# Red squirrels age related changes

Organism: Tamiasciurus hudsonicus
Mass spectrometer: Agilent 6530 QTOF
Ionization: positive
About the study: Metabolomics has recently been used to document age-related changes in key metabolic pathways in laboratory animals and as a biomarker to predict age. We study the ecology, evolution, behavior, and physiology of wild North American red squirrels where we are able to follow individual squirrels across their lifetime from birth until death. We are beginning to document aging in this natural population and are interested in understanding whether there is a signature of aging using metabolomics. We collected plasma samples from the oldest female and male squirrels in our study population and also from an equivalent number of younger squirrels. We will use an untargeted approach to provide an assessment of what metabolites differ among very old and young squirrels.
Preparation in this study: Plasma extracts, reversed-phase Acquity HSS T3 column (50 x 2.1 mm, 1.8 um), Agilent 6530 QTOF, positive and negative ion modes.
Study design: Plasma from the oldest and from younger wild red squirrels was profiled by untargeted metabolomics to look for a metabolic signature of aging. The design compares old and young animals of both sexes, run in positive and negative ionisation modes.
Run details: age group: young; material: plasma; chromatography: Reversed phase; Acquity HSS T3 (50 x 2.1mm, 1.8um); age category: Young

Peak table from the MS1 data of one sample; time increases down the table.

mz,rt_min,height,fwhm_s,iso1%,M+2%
619.534,26.19,5.3e3,6,50,-
126.986,26.19,4.7e3,33,-,-
329.242,26.19,4.2e3,6,-,-
139.982,26.19,2.5e3,30,-,-
186.981,26.20,1.7e4,31,-,-
778.573,26.20,7.1e3,10,50,-
619.530,26.20,5.2e3,7,50,-
851.703,26.20,3.3e3,18,-,-
205.987,26.20,3.2e3,31,-,-
650.573,26.20,2.8e3,6,45,-
601.520,26.21,1.6e4,6,45,-
101.965,26.21,6.8e3,30,-,-
547.387,26.21,3.4e3,6,57,26
703.542,26.21,2.6e3,5,-,-
664.591,26.22,6.0e3,6,-,-
691.534,26.22,3.7e3,6,55,-
838.669,26.22,5.0e3,4,-,-
806.612,26.22,2.5e3,3,-,-
770.604,26.23,1.5e4,6,50,-
706.576,26.23,6.2e3,6,48,-
800.668,26.24,9.9e3,4,-,-
919.738,26.24,8.7e3,12,-,-
768.585,26.24,4.0e3,6,58,-
98.962,26.24,3.4e3,30,-,-
176.953,26.25,4.8e3,29,-,-
928.746,26.25,4.6e3,16,-,-
923.769,26.25,4.1e3,16,-,-
900.708,26.26,1.2e4,10,-,-
929.753,26.26,8.6e3,17,-,-
147.953,26.26,3.1e3,4,-,-
834.635,26.26,2.8e3,3,-,-
167.066,26.26,2.6e3,26,-,-
752.558,26.27,1.1e4,4,50,-
862.628,26.27,8.4e3,6,57,-
875.712,26.27,6.2e3,9,-,-
167.010,26.27,6.2e3,31,-,-
804.633,26.27,5.5e3,4,-,-
931.769,26.27,3.7e3,18,-,-
896.765,26.27,2.9e3,13,-,-
824.623,26.27,1.5e4,5,58,22
653.480,26.27,1.4e4,4,-,-
920.759,26.27,1.1e4,10,63,28
902.751,26.27,8.4e3,11,-,-
876.768,26.27,4.3e3,11,73,-
924.785,26.27,3.7e3,16,66,-
185.988,26.27,3.6e3,31,-,-
139.985,26.27,2.6e3,4,-,-
158.998,26.27,2.6e3,6,-,-
814.846,26.30,1.2e4,8,-,-
841.868,26.30,9.9e3,6,-,-
808.796,26.30,6.1e3,8,-,-
813.880,26.30,4.7e3,5,-,-
885.778,26.30,4.0e3,9,-,-
849.909,26.30,3.4e3,8,-,-
186.003,26.30,3.2e3,8,-,-
141.000,26.31,1.4e4,8,-,-
744.773,26.31,4.2e3,6,61,31
701.719,26.32,9.1e3,8,57,-
895.977,26.32,3.5e3,8,-,-
782.774,26.32,3.5e3,8,-,-
786.808,26.32,1.5e4,8,-,-
919.979,26.32,9.0e3,8,-,-
851.922,26.32,3.1e3,8,-,-
922.250,26.33,7.8e3,10,-,-
819.897,26.33,3.8e3,6,-,-
665.674,26.33,3.0e3,6,49,-
933.027,26.33,2.6e3,7,-,-
135.927,26.34,3.2e3,38,-,-
838.901,26.35,4.0e3,8,-,-
697.752,26.35,3.2e3,8,-,-
182.984,26.36,6.8e3,8,-,-
924.013,26.36,4.9e3,10,-,-
789.819,26.36,4.7e3,5,45,24
906.012,26.36,3.3e3,9,-,-
174.970,26.37,8.3e3,8,-,-
787.824,26.37,7.9e3,5,-,-
883.991,26.37,6.4e3,8,-,-
142.995,26.37,5.8e3,8,-,-
603.672,26.37,5.5e3,5,42,-
98.957,26.37,3.7e3,8,-,-
879.969,26.37,3.7e3,8,62,-
813.867,26.37,3.3e3,5,-,-
176.966,26.37,5.0e3,8,-,-
758.763,26.37,4.4e3,8,-,-
812.828,26.37,4.2e3,8,-,-
143.036,26.37,3.9e3,8,-,-
760.776,26.37,3.6e3,8,-,-
97.963,26.37,2.8e3,8,-,-
167.077,26.37,2.6e3,8,-,-
186.997,26.38,1.6e4,8,15,-
169.995,26.38,6.7e3,8,-,-
798.837,26.38,5.9e3,8,-,-
923.017,26.38,4.7e3,12,-,-
689.737,26.38,3.2e3,8,-,-
497.384,26.38,3.2e3,8,38,-
305.065,26.38,2.6e3,8,-,-
671.732,26.39,1.7e4,8,44,19
921.005,26.39,1.6e4,9,-,-
695.741,26.39,1.6e4,8,54,-
931.012,26.39,6.7e3,8,70,-
